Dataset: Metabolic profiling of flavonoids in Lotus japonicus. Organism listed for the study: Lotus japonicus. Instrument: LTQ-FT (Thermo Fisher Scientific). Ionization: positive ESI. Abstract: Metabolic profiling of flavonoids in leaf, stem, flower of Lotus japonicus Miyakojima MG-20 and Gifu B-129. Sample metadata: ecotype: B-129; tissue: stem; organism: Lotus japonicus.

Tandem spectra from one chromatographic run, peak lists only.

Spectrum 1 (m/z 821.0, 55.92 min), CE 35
m=441.9 i=100
m=443.9 i=47
m=439.9 i=45
m=439.7 i=42
m=442.9 i=21
m=345.9 i=18
m=347.8 i=17
m=535.7 i=15
m=440.8 i=15
m=441.0 i=14
m=444.9 i=10
m=349.9 i=9
m=533.6 i=7
m=244.0 i=7

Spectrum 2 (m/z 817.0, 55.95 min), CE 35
m=439.9 i=100
m=437.9 i=44
m=441.8 i=35
m=440.8 i=16
m=345.9 i=15
m=533.9 i=13
m=343.9 i=10
m=438.9 i=9
m=242.0 i=8
m=619.0 i=5
m=347.9 i=5
m=457.6 i=4
m=531.9 i=4
m=243.9 i=4

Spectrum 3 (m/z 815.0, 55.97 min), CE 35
m=439.9 i=100
m=437.9 i=78
m=441.9 i=25
m=345.9 i=19
m=343.9 i=17
m=533.9 i=14
m=438.9 i=14
m=242.0 i=13
m=440.9 i=10
m=531.9 i=9
m=619.0 i=7
m=441.1 i=6
m=455.6 i=4
m=617.0 i=4

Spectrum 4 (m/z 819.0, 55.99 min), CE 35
m=439.9 i=100
m=441.9 i=88
m=440.9 i=19
m=438.0 i=19
m=346.0 i=17
m=533.9 i=14
m=443.9 i=12
m=442.9 i=12
m=347.9 i=12
m=535.9 i=9
m=242.0 i=8
m=244.0 i=6
m=344.0 i=6
m=438.9 i=5

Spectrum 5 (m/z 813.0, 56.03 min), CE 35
m=437.9 i=100
m=737.3 i=82
m=439.9 i=68
m=680.6 i=40
m=737.8 i=39
m=802.7 i=35
m=736.8 i=27
m=788.9 i=24
m=343.9 i=22
m=681.3 i=19
m=802.3 i=18
m=738.2 i=17
m=242.0 i=13
m=679.7 i=12

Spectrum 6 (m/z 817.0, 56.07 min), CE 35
m=439.9 i=100
m=437.9 i=47
m=441.9 i=27
m=345.9 i=17
m=440.9 i=14
m=533.9 i=14
m=344.0 i=10
m=242.0 i=8
m=438.9 i=7
m=531.9 i=5
m=619.0 i=5
m=347.9 i=5
m=457.7 i=4
m=442.9 i=3

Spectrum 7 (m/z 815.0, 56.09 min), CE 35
m=439.9 i=100
m=437.9 i=87
m=441.9 i=28
m=345.9 i=19
m=438.9 i=14
m=533.9 i=14
m=343.9 i=13
m=440.9 i=11
m=531.9 i=11
m=241.9 i=9
m=616.9 i=6
m=455.5 i=5
m=619.0 i=4
m=619.2 i=4

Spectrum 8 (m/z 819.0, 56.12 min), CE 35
m=441.9 i=100
m=439.9 i=82
m=443.9 i=41
m=440.9 i=37
m=443.0 i=25
m=442.7 i=19
m=535.8 i=16
m=437.9 i=15
m=345.9 i=13
m=348.0 i=12
m=242.1 i=12
m=347.8 i=11
m=438.9 i=10
m=438.7 i=10

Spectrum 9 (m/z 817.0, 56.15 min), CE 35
m=439.9 i=100
m=437.9 i=46
m=441.9 i=34
m=440.9 i=17
m=345.9 i=15
m=533.9 i=13
m=343.9 i=12
m=438.9 i=10
m=242.0 i=8
m=535.9 i=6
m=619.0 i=6
m=531.8 i=6
m=347.9 i=5
m=457.5 i=5

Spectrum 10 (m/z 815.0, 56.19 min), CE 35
m=439.9 i=100
m=437.9 i=72
m=441.9 i=27
m=345.9 i=21
m=533.8 i=15
m=344.0 i=13
m=241.9 i=12
m=438.9 i=10
m=440.9 i=10
m=531.8 i=9
m=619.1 i=8
m=347.8 i=5
m=457.4 i=4
m=244.0 i=4

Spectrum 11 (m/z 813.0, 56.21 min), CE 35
m=437.9 i=100
m=737.3 i=96
m=439.9 i=52
m=680.7 i=35
m=802.8 i=33
m=736.8 i=32
m=343.9 i=18
m=788.8 i=18
m=680.2 i=15
m=681.1 i=14
m=345.9 i=12
m=531.7 i=12
m=438.9 i=11
m=802.3 i=11

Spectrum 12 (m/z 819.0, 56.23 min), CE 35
m=441.9 i=100
m=439.9 i=89
m=440.9 i=28
m=443.9 i=25
m=442.9 i=25
m=535.9 i=15
m=347.9 i=14
m=345.9 i=13
m=437.9 i=12
m=243.9 i=11
m=533.9 i=10
m=620.9 i=9
m=242.0 i=7
m=438.8 i=6

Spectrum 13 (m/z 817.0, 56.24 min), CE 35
m=439.9 i=100
m=441.9 i=43
m=437.9 i=37
m=345.9 i=17
m=440.9 i=16
m=533.8 i=13
m=343.9 i=11
m=439.0 i=8
m=535.9 i=8
m=241.9 i=7
m=347.8 i=7
m=531.8 i=6
m=443.9 i=5
m=457.5 i=5

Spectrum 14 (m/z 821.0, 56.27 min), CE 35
m=442.0 i=100
m=440.0 i=46
m=443.9 i=38
m=442.9 i=20
m=347.9 i=18
m=440.9 i=13
m=535.9 i=13
m=345.9 i=11
m=244.0 i=8
m=534.0 i=6
m=242.0 i=6
m=621.0 i=6
m=444.8 i=5
m=349.9 i=5

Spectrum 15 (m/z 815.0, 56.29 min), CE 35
m=438.0 i=100
m=439.9 i=84
m=343.9 i=16
m=438.9 i=15
m=346.0 i=14
m=441.9 i=12
m=531.9 i=12
m=533.9 i=11
m=440.9 i=10
m=242.0 i=9
m=619.0 i=5
m=617.0 i=5
m=455.4 i=4
m=341.9 i=4

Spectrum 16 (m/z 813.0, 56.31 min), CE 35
m=737.3 i=100
m=438.0 i=83
m=439.9 i=44
m=736.8 i=35
m=737.8 i=35
m=680.8 i=31
m=802.9 i=31
m=680.2 i=18
m=788.9 i=17
m=343.9 i=14
m=802.3 i=14
m=439.0 i=10
m=681.3 i=10
m=532.0 i=10

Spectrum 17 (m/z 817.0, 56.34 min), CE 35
m=439.9 i=100
m=441.8 i=47
m=437.8 i=47
m=440.9 i=21
m=345.9 i=19
m=533.9 i=12
m=438.9 i=10
m=343.7 i=9
m=347.9 i=9
m=457.3 i=6
m=535.9 i=6
m=619.1 i=6
m=241.8 i=6
m=242.0 i=6

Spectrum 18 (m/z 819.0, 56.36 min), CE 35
m=439.9 i=100
m=441.9 i=72
m=437.9 i=22
m=440.9 i=19
m=345.9 i=17
m=442.9 i=14
m=347.9 i=13
m=533.9 i=12
m=443.8 i=12
m=535.9 i=10
m=242.0 i=8
m=244.0 i=6
m=344.0 i=5
m=438.9 i=5

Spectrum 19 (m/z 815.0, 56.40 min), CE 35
m=439.9 i=100
m=437.9 i=96
m=343.9 i=19
m=438.9 i=14
m=346.0 i=14
m=441.9 i=13
m=531.9 i=12
m=242.0 i=11
m=533.9 i=11
m=440.9 i=11
m=617.0 i=6
m=618.9 i=5
m=457.4 i=4
m=457.7 i=4

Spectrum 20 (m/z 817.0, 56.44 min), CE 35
m=439.9 i=100
m=441.8 i=88
m=437.9 i=41
m=440.8 i=32
m=533.7 i=19
m=345.8 i=19
m=347.9 i=17
m=535.8 i=15
m=439.0 i=14
m=243.9 i=13
m=442.9 i=13
m=241.8 i=12
m=343.9 i=12
m=438.6 i=10

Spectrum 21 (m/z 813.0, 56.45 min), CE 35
m=737.3 i=100
m=437.9 i=99
m=439.9 i=65
m=802.8 i=34
m=680.7 i=33
m=737.8 i=30
m=736.6 i=27
m=788.8 i=17
m=680.1 i=15
m=531.9 i=14
m=723.4 i=13
m=343.8 i=12
m=802.4 i=12
m=679.8 i=12

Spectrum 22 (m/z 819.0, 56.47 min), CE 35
m=439.9 i=100
m=441.9 i=100
m=440.8 i=29
m=443.9 i=27
m=441.0 i=26
m=345.9 i=18
m=442.9 i=17
m=347.9 i=17
m=437.9 i=17
m=535.9 i=13
m=242.0 i=12
m=533.9 i=12
m=244.0 i=11
m=457.6 i=7

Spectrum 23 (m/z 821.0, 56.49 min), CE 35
m=441.9 i=100
m=439.9 i=46
m=443.9 i=38
m=442.9 i=18
m=347.9 i=15
m=535.8 i=13
m=536.0 i=11
m=440.9 i=10
m=345.9 i=10
m=346.1 i=8
m=533.9 i=7
m=444.9 i=6
m=244.0 i=6
m=241.9 i=6

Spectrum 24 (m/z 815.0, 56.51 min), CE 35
m=439.9 i=100
m=437.9 i=76
m=343.9 i=18
m=533.9 i=17
m=440.9 i=16
m=441.8 i=16
m=345.9 i=15
m=438.8 i=14
m=241.9 i=10
m=439.2 i=10
m=531.8 i=9
m=457.4 i=8
m=533.6 i=7
m=619.1 i=7

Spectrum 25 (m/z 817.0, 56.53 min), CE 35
m=439.9 i=100
m=438.0 i=43
m=441.9 i=28
m=345.9 i=16
m=440.9 i=14
m=533.9 i=12
m=343.9 i=9
m=438.9 i=7
m=242.0 i=7
m=531.8 i=6
m=619.0 i=4
m=347.9 i=4
m=457.5 i=4
m=244.1 i=3

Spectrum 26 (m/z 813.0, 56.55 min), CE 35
m=737.3 i=100
m=437.9 i=87
m=439.9 i=61
m=802.8 i=39
m=680.7 i=35
m=736.7 i=27
m=788.8 i=21
m=736.4 i=18
m=343.9 i=18
m=680.2 i=14
m=531.9 i=13
m=802.4 i=11
m=438.9 i=10
m=794.2 i=9

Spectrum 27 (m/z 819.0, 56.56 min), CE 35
m=441.9 i=100
m=439.8 i=87
m=440.9 i=23
m=443.9 i=21
m=345.9 i=20
m=442.9 i=18
m=347.9 i=17
m=437.7 i=16
m=437.9 i=15
m=535.9 i=11
m=533.8 i=10
m=439.0 i=10
m=241.9 i=8
m=343.9 i=8

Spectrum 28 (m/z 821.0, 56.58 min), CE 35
m=441.9 i=100
m=443.9 i=66
m=439.8 i=50
m=442.8 i=28
m=535.7 i=22
m=345.9 i=22
m=538.0 i=19
m=244.0 i=19
m=440.6 i=19
m=349.8 i=18
m=440.8 i=18
m=243.8 i=17
m=444.9 i=16
m=441.0 i=16

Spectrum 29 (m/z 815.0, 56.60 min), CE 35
m=439.9 i=100
m=437.9 i=52
m=533.9 i=17
m=441.9 i=16
m=345.9 i=15
m=441.0 i=10
m=440.8 i=9
m=241.9 i=9
m=343.8 i=9
m=343.7 i=9
m=344.0 i=8
m=438.9 i=8
m=531.9 i=7
m=619.0 i=7

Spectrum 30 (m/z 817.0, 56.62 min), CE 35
m=439.9 i=100
m=441.8 i=60
m=437.9 i=30
m=440.8 i=25
m=345.9 i=15
m=439.0 i=15
m=533.9 i=14
m=241.9 i=14
m=347.8 i=13
m=533.7 i=11
m=442.8 i=10
m=443.8 i=9
m=535.9 i=9
m=438.7 i=8

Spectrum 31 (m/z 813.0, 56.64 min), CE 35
m=737.3 i=100
m=437.8 i=96
m=439.9 i=51
m=737.8 i=32
m=802.8 i=30
m=680.7 i=28
m=736.7 i=26
m=788.7 i=24
m=802.3 i=19
m=680.2 i=17
m=438.8 i=13
m=533.9 i=12
m=343.8 i=12
m=681.3 i=11

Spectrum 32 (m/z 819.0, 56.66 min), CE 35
m=439.9 i=100
m=441.9 i=85
m=438.0 i=19
m=440.9 i=18
m=346.0 i=15
m=347.9 i=14
m=442.9 i=13
m=533.9 i=13
m=535.9 i=11
m=443.8 i=11
m=242.0 i=7
m=343.9 i=6
m=244.0 i=5
m=619.0 i=5

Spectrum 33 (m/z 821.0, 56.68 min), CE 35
m=441.9 i=100
m=439.9 i=51
m=443.9 i=42
m=442.9 i=22
m=347.9 i=17
m=345.9 i=12
m=440.9 i=12
m=535.9 i=11
m=537.9 i=8
m=533.9 i=7
m=244.0 i=7
m=444.9 i=6
m=349.9 i=6
m=621.0 i=6

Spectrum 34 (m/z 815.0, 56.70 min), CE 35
m=437.9 i=100
m=439.8 i=92
m=441.8 i=26
m=345.9 i=21
m=438.9 i=18
m=533.8 i=18
m=343.9 i=16
m=531.8 i=15
m=242.0 i=12
m=440.7 i=11
m=441.0 i=10
m=619.0 i=9
m=241.8 i=7
m=244.0 i=6

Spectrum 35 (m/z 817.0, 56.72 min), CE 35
m=439.8 i=100
m=441.8 i=47
m=437.9 i=32
m=440.9 i=15
m=345.9 i=13
m=438.8 i=13
m=533.9 i=12
m=443.9 i=10
m=347.9 i=8
m=618.9 i=8
m=535.8 i=7
m=242.0 i=6
m=536.0 i=6
m=534.7 i=6

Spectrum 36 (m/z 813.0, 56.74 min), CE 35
m=737.3 i=100
m=437.9 i=90
m=439.9 i=51
m=680.8 i=37
m=736.7 i=31
m=802.8 i=27
m=802.3 i=20
m=788.7 i=20
m=680.1 i=15
m=736.2 i=14
m=681.2 i=14
m=343.9 i=13
m=438.9 i=11
m=531.9 i=8

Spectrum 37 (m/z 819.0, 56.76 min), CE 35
m=439.9 i=100
m=441.9 i=78
m=440.9 i=19
m=438.0 i=18
m=345.9 i=15
m=442.9 i=13
m=347.9 i=13
m=533.9 i=12
m=535.9 i=10
m=443.9 i=10
m=242.0 i=7
m=343.9 i=6
m=621.0 i=5
m=244.0 i=5

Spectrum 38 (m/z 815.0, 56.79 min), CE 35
m=439.9 i=100
m=437.9 i=83
m=441.8 i=21
m=343.9 i=15
m=438.9 i=14
m=345.9 i=13
m=533.8 i=13
m=531.9 i=12
m=440.9 i=11
m=242.0 i=10
m=347.8 i=6
m=616.9 i=5
m=619.0 i=5
m=457.6 i=4

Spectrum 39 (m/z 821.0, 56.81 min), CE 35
m=441.9 i=100
m=439.9 i=45
m=443.9 i=40
m=442.9 i=18
m=347.9 i=14
m=440.9 i=12
m=535.9 i=12
m=345.9 i=11
m=444.9 i=7
m=533.9 i=7
m=537.9 i=6
m=244.0 i=6
m=621.0 i=6
m=350.0 i=5

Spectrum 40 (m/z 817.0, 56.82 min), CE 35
m=439.9 i=100
m=441.9 i=50
m=437.9 i=38
m=345.9 i=16
m=440.9 i=16
m=533.9 i=13
m=438.9 i=9
m=343.8 i=9
m=242.0 i=8
m=535.8 i=7
m=347.9 i=7
m=244.0 i=7
m=443.8 i=6
m=619.0 i=5

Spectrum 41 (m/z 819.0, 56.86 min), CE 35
m=441.9 i=100
m=439.9 i=63
m=440.8 i=32
m=443.9 i=30
m=442.8 i=16
m=347.9 i=14
m=621.1 i=12
m=619.0 i=10
m=535.9 i=10
m=533.8 i=9
m=345.8 i=9
m=346.0 i=8
m=437.9 i=7
m=346.9 i=7

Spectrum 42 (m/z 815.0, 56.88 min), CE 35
m=439.9 i=100
m=437.9 i=87
m=441.9 i=24
m=343.9 i=20
m=345.9 i=17
m=533.9 i=17
m=438.9 i=14
m=242.0 i=12
m=531.9 i=11
m=440.9 i=11
m=531.7 i=5
m=455.3 i=5
m=617.1 i=4
m=244.0 i=4

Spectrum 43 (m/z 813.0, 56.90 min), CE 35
m=737.3 i=100
m=438.0 i=83
m=736.8 i=55
m=440.0 i=37
m=737.8 i=37
m=680.8 i=35
m=680.3 i=31
m=802.8 i=28
m=802.4 i=26
m=788.7 i=25
m=343.9 i=15
m=679.9 i=14
m=439.0 i=13
m=681.2 i=13

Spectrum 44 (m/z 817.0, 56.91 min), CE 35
m=439.9 i=100
m=441.8 i=49
m=437.9 i=32
m=345.9 i=16
m=441.0 i=15
m=533.9 i=13
m=440.7 i=11
m=438.9 i=9
m=439.1 i=9
m=347.8 i=8
m=343.9 i=8
m=241.9 i=7
m=443.7 i=6
m=243.9 i=6

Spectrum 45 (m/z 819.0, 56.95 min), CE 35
m=439.8 i=100
m=441.9 i=89
m=347.9 i=22
m=443.9 i=21
m=345.9 i=18
m=437.9 i=18
m=442.8 i=17
m=440.9 i=17
m=533.8 i=14
m=535.7 i=13
m=438.9 i=10
m=619.0 i=9
m=535.9 i=8
m=244.0 i=7

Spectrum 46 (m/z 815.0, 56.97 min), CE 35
m=439.8 i=100
m=437.9 i=56
m=441.9 i=19
m=533.9 i=18
m=345.8 i=17
m=343.9 i=16
m=438.8 i=15
m=440.8 i=12
m=241.8 i=9
m=242.1 i=7
m=531.7 i=6
m=531.9 i=6
m=618.9 i=6
m=619.1 i=6

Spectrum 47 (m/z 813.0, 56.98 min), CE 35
m=437.9 i=100
m=737.3 i=91
m=439.9 i=56
m=802.9 i=39
m=737.7 i=35
m=680.8 i=33
m=788.7 i=21
m=680.3 i=18
m=736.7 i=15
m=343.9 i=14
m=438.9 i=13
m=531.9 i=11
m=533.9 i=10
m=242.0 i=9

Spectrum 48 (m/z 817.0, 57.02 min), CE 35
m=439.9 i=100
m=437.9 i=43
m=441.9 i=27
m=345.9 i=15
m=440.9 i=14
m=533.9 i=12
m=344.0 i=11
m=242.0 i=7
m=438.9 i=7
m=531.9 i=5
m=619.0 i=4
m=347.9 i=4
m=244.0 i=4
m=535.8 i=4
